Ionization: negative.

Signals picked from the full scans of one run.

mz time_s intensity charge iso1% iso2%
444.668 8 2.4e1 - - -
592.551 8 1.2e1 - - -
449.655 9 2.5e1 - - -
320.739 9 2.1e1 - - -
342.838 9 1.8e1 - - -
273.786 9 1.3e1 - - -
506.593 10 2.4e1 - - -
439.670 10 1.8e1 - - -
533.700 10 1.5e1 - - -
272.784 10 1.4e1 - - -
240.853 11 2.7e1 - - -
220.824 11 2.3e1 - - -
598.537 11 1.8e1 - - -
634.553 12 1.8e1 - - -
525.677 12 1.7e1 - - -
188.878 12 1.5e1 - - -
418.763 12 1.4e1 - - -
451.666 13 2.8e1 - - -
222.827 13 2.1e1 - - -
449.664 14 2.7e1 - - -
429.788 15 1.9e1 - - -
238.857 15 1.9e1 - - -
401.793 15 1.6e1 - - -
450.746 15 1.4e1 - - -
237.866 15 1.4e1 - - -
390.810 16 2.5e1 - - -
140.892 16 2.5e1 - - -
166.883 16 1.6e1 - - -
454.661 17 2.6e1 - - -
444.649 17 2.3e1 - - -
244.844 17 1.9e1 - - -
438.659 18 1.7e1 - - -
494.735 18 1.4e1 - - -
314.770 18 1.3e1 - - -
101.963 18 1.2e1 - - -
218.821 19 2.3e1 - - -
456.659 19 1.5e1 - - -
296.778 20 2.2e1 - - -
589.582 20 1.7e1 - - -
214.822 20 1.6e1 - - -
451.657 21 2.8e1 - - -
404.698 21 1.7e1 - - -
184.885 22 1.6e1 - - -
556.626 22 1.6e1 - - -
408.691 22 1.2e1 - - -
309.768 23 2.5e1 - - -
270.853 23 2.3e1 - - -
142.888 23 2.0e1 - - -
741.498 23 1.5e1 - - -
234.862 23 1.1e1 - - -
391.814 24 2.2e1 - - -
356.709 24 2.0e1 - - -
630.611 24 1.3e1 - - -
243.848 24 1.1e1 - - -
543.575 24 1.1e1 - - -
233.817 24 9.1e0 - - -
392.811 26 2.3e1 - - -
316.757 26 2.0e1 - - -
299.772 27 2.9e1 - - -
190.880 27 2.1e1 - - -
406.702 27 2.0e1 - - -
440.668 27 2.0e1 - - -
509.597 27 1.9e1 - - -
306.863 27 1.7e1 - - -
435.648 27 1.7e1 - - -
510.600 28 2.3e1 - - -
357.701 28 1.6e1 - - -
379.692 28 1.2e1 - - -
585.577 29 2.1e1 - - -
245.846 29 1.1e1 - - -
359.703 30 2.7e1 - - -
442.669 30 2.2e1 - - -
447.656 30 2.2e1 - - -
218.819 30 2.0e1 - - -
188.877 30 1.4e1 - - -
630.521 31 1.6e1 - - -
407.698 31 1.5e1 - - -
292.793 31 1.4e1 - - -
606.613 31 1.2e1 - - -
239.866 32 1.2e1 - - -
288.762 32 8.1e0 - - -
437.649 33 1.8e1 - - -
314.784 33 1.2e1 - - -
396.818 34 2.0e1 - - -
101.962 34 1.7e1 - - -
455.668 34 1.5e1 - - -
216.821 35 1.7e1 - - -
148.896 36 2.0e1 - - -
492.705 36 2.0e1 - - -
370.720 36 1.8e1 - - -
586.561 36 1.6e1 - - -
508.590 37 2.6e1 - - -
312.773 37 2.4e1 - - -
202.885 37 2.0e1 - - -
166.882 37 2.0e1 - - -
174.890 37 1.4e1 - - -
280.781 37 9.1e0 - - -
344.845 38 1.7e1 - - -
452.742 38 1.4e1 - - -
144.891 39 2.5e1 - - -
340.846 40 2.0e1 - - -
566.927 58 3.0e1 - - -
180.853 58 2.6e1 - - -
218.901 59 2.8e1 - - -
112.982 64 2.7e1 - - -
562.898 66 2.8e1 - - -
246.846 66 2.8e1 - - -
559.903 66 2.3e1 - - -
450.791 67 1.6e1 - - -
493.935 68 2.8e1 - - -
144.892 69 2.2e1 - - -
310.771 72 3.0e1 - - -
238.853 72 2.9e1 - - -
702.631 73 1.8e1 - - -
388.805 73 1.6e1 - - -
298.774 74 2.1e1 - - -
188.877 75 1.6e1 - - -
190.880 77 2.7e1 - - -
145.890 77 1.8e1 - - -
142.892 77 1.6e1 - - -
459.767 77 1.2e1 - - -
144.889 78 2.5e1 - - -
296.777 78 2.1e1 - - -
451.664 78 1.7e1 - - -
140.892 79 2.0e1 - - -
536.701 79 1.7e1 - - -
299.775 81 2.4e1 - - -
239.858 83 1.6e1 - - -
429.789 84 2.4e1 - - -
446.679 84 2.1e1 - - -
166.886 84 1.7e1 - - -
338.053 85 2.4e1 - - -
238.857 85 2.2e1 - - -
502.853 85 1.9e1 - - -
460.780 86 2.5e1 - - -
465.900 87 2.7e1 - - -
247.929 87 2.5e1 - - -
111.005 87 2.4e1 - - -
519.983 87 2.3e1 - - -
527.917 90 2.8e1 - - -
244.847 92 2.8e1 - - -
143.892 92 2.7e1 - - -
187.879 94 1.2e1 - - -
312.991 95 2.9e1 - - -
270.911 96 2.7e1 - - -
299.776 96 2.3e1 - - -
394.816 96 2.3e1 - - -
267.913 96 2.1e1 - - -
284.921 97 1.9e1 - - -
344.854 98 2.7e1 - - -
451.657 98 2.0e1 - - -
451.748 99 1.2e1 - - -
220.821 101 2.3e1 - - -
238.861 101 2.0e1 - - -
270.856 101 1.4e1 - - -
243.845 102 2.3e1 - - -
296.785 102 2.3e1 - - -
436.667 102 1.5e1 - - -
309.775 103 1.7e1 - - -
363.711 104 2.8e1 - - -
140.893 105 2.2e1 - - -
142.889 105 1.9e1 - - -
217.820 105 1.3e1 - - -
144.891 106 2.7e1 - - -
187.883 107 1.4e1 - - -
368.717 113 2.2e1 - - -
190.882 114 2.5e1 - - -
359.706 114 2.0e1 - - -
358.706 114 2.0e1 - - -
360.703 114 1.9e1 - - -
299.776 115 2.5e1 - - -
270.850 115 1.7e1 - - -
361.718 116 2.4e1 - - -
371.714 116 1.2e1 - - -
202.886 118 2.4e1 - - -
190.879 118 2.1e1 - - -
247.929 119 2.6e1 - - -
1007.265 119 1.9e1 - - -
236.859 119 1.6e1 - - -
174.889 119 1.0e1 - - -
272.780 120 2.0e1 - - -
184.882 120 1.5e1 - - -
140.893 121 2.7e1 - - -
137.002 121 2.6e1 - - -
448.663 121 2.0e1 - - -
429.780 121 1.7e1 - - -
142.892 121 1.6e1 - - -
440.671 122 1.5e1 - - -
396.820 123 1.7e1 - - -
148.895 123 1.7e1 - - -
102.931 123 1.4e1 - - -
418.676 124 7.2e0 - - -
483.707 125 9.1e0 - - -
218.821 128 1.6e1 - - -
298.786 129 3.0e1 - - -
143.891 129 2.3e1 - - -
396.809 129 1.9e1 - - -
401.794 130 2.1e1 - - -
187.878 130 1.5e1 - - -
512.615 130 1.1e1 - - -
